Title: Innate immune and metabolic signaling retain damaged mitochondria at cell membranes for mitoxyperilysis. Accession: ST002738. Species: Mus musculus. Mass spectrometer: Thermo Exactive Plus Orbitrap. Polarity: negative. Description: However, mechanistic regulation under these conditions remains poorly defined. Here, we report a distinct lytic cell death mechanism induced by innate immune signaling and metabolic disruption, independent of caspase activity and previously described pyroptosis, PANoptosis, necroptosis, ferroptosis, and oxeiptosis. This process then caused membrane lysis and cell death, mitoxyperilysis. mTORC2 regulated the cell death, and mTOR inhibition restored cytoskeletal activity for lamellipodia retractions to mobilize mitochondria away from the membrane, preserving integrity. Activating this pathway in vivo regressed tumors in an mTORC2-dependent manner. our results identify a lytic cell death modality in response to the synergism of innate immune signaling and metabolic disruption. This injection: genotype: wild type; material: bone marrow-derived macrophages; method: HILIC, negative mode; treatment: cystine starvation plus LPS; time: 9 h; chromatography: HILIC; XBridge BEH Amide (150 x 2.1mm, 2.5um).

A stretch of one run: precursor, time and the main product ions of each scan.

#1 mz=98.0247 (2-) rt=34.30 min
M/Z  int
98.025  999
91.632  17
91.635  15
110.113  10
113.761  10
104.695  10
110.588  10
77.114  10
80.503  9
58.713  9
80.014  9
69.634  9
71.013  9
61.683  9
110.592  8
115.850  8
57.008  8

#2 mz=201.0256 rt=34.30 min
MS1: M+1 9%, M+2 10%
M/Z  int
59.013  999
157.036  86
201.026  66
125.097  52
159.015  31

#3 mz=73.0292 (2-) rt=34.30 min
M/Z  int
73.029  999
86.132  12
67.709  11
57.554  10
54.583  10
64.874  10
60.497  9

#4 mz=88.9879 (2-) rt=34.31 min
M/Z  int
59.013  999
60.993  533
88.988  294
86.370  47
73.656  44
77.173  43
65.266  41
100.450  40
55.749  40
54.762  39
56.638  37
55.623  35
50.076  34

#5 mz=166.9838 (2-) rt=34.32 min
M/Z  int
166.984  999
148.973  923
138.953  64
184.995  55

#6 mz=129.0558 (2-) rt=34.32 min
M/Z  int
129.056  999
59.013  417
111.045  294
57.034  275
85.066  243
83.050  159
85.029  63
125.523  43
73.029  40
139.353  34
57.956  34
84.390  33
64.311  32
67.905  31
88.295  31
51.426  30
59.271  29

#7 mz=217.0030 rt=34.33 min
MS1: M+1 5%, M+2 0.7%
M/Z  int
59.013  999
174.993  433
217.003  91

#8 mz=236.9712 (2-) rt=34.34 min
M/Z  int
59.013  999
194.982  331
133.968  98
176.971  65
177.958  54

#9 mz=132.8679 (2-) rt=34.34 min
M/Z  int
132.868  999
115.004  732
71.013  309
72.993  77
89.024  65
59.013  28

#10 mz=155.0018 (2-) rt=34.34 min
M/Z  int
172.958  999
59.013  930
139.892  707
78.959  516
124.794  505
115.654  470
63.860  458
124.967  437
71.207  427
99.695  425
59.873  411
50.908  396
87.393  384
88.384  382
58.774  375
72.618  371
53.525  347
67.279  342

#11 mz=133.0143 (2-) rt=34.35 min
M/Z  int
115.004  999
71.013  431
133.014  430
72.993  100
89.024  88
75.008  45
59.013  23

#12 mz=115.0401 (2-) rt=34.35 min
M/Z  int
71.050  999
115.040  528
97.029  155
71.013  143
59.013  67
91.633  58
95.591  33
73.040  31
112.268  31
78.492  28
125.405  28
131.882  28
77.738  28
106.187  27
64.369  25
88.397  24
50.116  24
57.047  24

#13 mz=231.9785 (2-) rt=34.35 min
M/Z  int
59.013  999
187.989  109

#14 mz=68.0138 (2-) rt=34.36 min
M/Z  int
68.014  999
50.003  600
65.998  17

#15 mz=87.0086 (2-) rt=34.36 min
M/Z  int
87.009  999
96.892  138
84.589  117
66.866  108
65.267  102
79.671  99
53.815  99

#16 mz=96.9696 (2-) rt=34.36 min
M/Z  int
78.959  999
96.970  213

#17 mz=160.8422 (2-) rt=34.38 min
M/Z  int
160.842  999
145.891  9
125.900  8

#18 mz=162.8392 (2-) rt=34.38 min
M/Z  int
162.839  999
119.050  9

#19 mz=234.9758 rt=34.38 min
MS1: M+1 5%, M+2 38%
M/Z  int
59.013  999
131.973  96
175.963  85

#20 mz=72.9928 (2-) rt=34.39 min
M/Z  int
72.993  999
69.595  11
88.748  11
77.048  11
88.754  10
65.226  10
61.892  10
59.124  10

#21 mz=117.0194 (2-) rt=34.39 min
M/Z  int
73.029  999
117.019  283
99.009  93
59.013  42
71.050  27

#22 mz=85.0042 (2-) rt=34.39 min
M/Z  int
85.004  999
57.993  99
91.634  22
96.135  16
67.403  15
94.808  15
52.032  14
99.641  14
74.344  13
51.177  13
53.834  13

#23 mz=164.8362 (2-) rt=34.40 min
M/Z  int
164.836  999
93.034  13
92.733  6
156.633  6
133.073  6
56.583  5
58.911  5
54.839  5

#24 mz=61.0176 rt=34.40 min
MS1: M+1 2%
M/Z  int
61.018  999
60.988  75
60.993  41

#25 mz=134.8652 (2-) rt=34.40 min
M/Z  int
134.865  999
91.055  9
75.008  7
76.970  6

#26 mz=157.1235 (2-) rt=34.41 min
M/Z  int
157.123  999
59.013  115
139.077  83
97.066  77
75.008  71
114.989  67
113.097  40
167.515  27
113.061  22
126.655  17
91.394  16
111.082  16
59.466  15
66.016  15
89.429  15
110.887  15
65.925  15
123.491  15

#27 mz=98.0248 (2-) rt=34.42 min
M/Z  int
98.025  999
91.633  15
70.029  13
67.606  10
77.232  9
74.043  9
85.296  8
65.465  8
50.576  7

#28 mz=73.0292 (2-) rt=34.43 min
M/Z  int
73.029  999
79.592  13
78.121  12
55.606  11
62.791  11
50.328  10

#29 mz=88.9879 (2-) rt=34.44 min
M/Z  int
59.013  999
60.993  427
88.988  246
91.634  57
72.334  52
68.707  48
64.811  46
71.419  46
100.222  45
107.407  43
78.132  42
79.760  40
91.534  40
100.557  40
57.671  39
67.833  39
65.943  38
53.052  36

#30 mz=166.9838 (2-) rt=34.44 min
M/Z  int
166.984  999
148.973  926
184.995  45
138.952  23
132.868  20

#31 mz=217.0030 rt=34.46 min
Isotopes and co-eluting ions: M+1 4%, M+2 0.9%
M/Z  int
59.013  999
174.993  441
217.003  78

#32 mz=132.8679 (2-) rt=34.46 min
M/Z  int
132.868  999
115.004  558
71.013  232
72.993  71
89.024  42
59.013  25
91.633  12

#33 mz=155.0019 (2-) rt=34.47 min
M/Z  int
91.633  999
139.893  950
59.013  894
111.082  835
81.060  706
75.806  676
128.721  675
99.516  674
150.625  671
55.980  664
81.815  661
85.029  641
57.610  628
54.486  615
51.852  602
61.077  601
68.697  592
55.515  576

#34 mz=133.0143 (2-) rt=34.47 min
M/Z  int
115.004  999
71.013  468
133.014  397
72.993  119
89.024  101
75.008  36
59.013  34

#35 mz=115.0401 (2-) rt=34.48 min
M/Z  int
71.050  999
115.040  644
59.013  225
71.014  128
97.029  73
69.034  52
73.040  51
91.634  49
84.454  30
86.238  28
65.680  28
56.576  27
90.089  26
109.931  26
63.672  25
73.012  25
59.522  25
74.368  24

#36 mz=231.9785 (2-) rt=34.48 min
M/Z  int
59.013  999
187.989  88

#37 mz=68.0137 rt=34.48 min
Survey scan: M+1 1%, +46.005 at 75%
M/Z  int
68.014  999
50.003  562

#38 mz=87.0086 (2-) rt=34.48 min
M/Z  int
87.009  999
93.795  105
54.735  94
55.597  86
53.082  81
50.961  77

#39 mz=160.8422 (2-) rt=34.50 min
M/Z  int
160.842  999
160.893  18

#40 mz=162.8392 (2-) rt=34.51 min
M/Z  int
162.839  999
119.050  11

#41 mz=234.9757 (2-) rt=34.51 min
M/Z  int
59.013  999
131.973  78
175.963  74

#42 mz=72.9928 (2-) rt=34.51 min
M/Z  int
72.993  999
76.530  12
56.373  10
76.789  9

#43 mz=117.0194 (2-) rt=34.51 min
M/Z  int
73.029  999
117.019  284
99.009  99
59.013  41
71.050  24

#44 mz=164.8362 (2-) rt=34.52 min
M/Z  int
164.836  999
70.684  7
56.300  6
166.639  6
121.029  6
110.949  6
81.315  5
79.822  5
85.743  5

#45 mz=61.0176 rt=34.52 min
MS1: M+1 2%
M/Z  int
61.018  999
60.988  77
60.993  34

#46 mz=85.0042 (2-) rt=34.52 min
M/Z  int
85.004  999
57.993  99
90.044  19
88.401  17
55.866  16
97.826  15
91.339  15
91.578  15
53.059  14
62.632  14
70.396  13
64.907  13

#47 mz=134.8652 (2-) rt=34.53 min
M/Z  int
134.865  999
91.055  8
107.050  7
76.970  7
94.981  6
75.008  6

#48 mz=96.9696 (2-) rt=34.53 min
M/Z  int
78.959  999
96.970  217

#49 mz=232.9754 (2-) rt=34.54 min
M/Z  int
59.013  999
188.986  64
214.914  23

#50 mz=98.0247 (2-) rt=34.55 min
M/Z  int
98.025  999
91.633  18
70.029  11
80.021  11
59.435  10
70.895  9
61.110  8
61.270  8
61.866  8

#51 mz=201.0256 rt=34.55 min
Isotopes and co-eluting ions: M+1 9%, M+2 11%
M/Z  int
59.013  999
157.036  101
201.026  77
125.097  72
159.015  27

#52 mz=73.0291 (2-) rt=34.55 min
M/Z  int
73.029  999
63.016  13
59.802  11
66.671  11
69.420  10
69.400  10
74.702  10
59.603  10
55.069  10
56.711  9
55.115  9
56.988  8

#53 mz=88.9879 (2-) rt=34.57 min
M/Z  int
59.013  999
60.993  326
88.988  238
91.633  57
105.352  46
103.464  39
64.619  38
108.938  36
73.085  36
50.700  34
73.207  33
75.557  33
51.539  33
74.869  33
61.548  32
57.191  32
54.100  31

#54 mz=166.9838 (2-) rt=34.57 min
M/Z  int
166.984  999
148.973  786
184.995  50
138.953  25

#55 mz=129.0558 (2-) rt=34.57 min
M/Z  int
129.056  999
59.013  455
57.034  351
85.066  245
111.045  224
85.029  63
83.050  58
83.936  50
99.934  49
93.262  48
83.637  46
92.112  45
91.633  42
78.676  42
101.879  42
77.149  39
75.091  39
50.366  37

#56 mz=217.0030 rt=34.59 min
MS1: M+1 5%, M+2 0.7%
M/Z  int
59.013  999
174.993  455
217.003  75

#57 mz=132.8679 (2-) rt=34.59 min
M/Z  int
132.868  999
115.004  521
71.013  243
72.993  59
89.024  59
75.008  26
91.633  13

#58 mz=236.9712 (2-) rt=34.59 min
M/Z  int
59.013  999
194.982  323
133.968  82
177.958  65
176.972  49

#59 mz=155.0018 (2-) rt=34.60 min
M/Z  int
172.958  999
113.061  572
59.013  540
111.045  372
167.247  316
173.821  299
104.834  288
134.771  285
138.840  281
113.179  268
164.480  261
127.353  259
61.645  247
73.958  243
80.976  231
62.372  231
65.427  227
65.997  218

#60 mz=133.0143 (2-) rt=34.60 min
M/Z  int
115.004  999
133.014  472
71.013  432
72.993  121
89.024  76
75.008  21
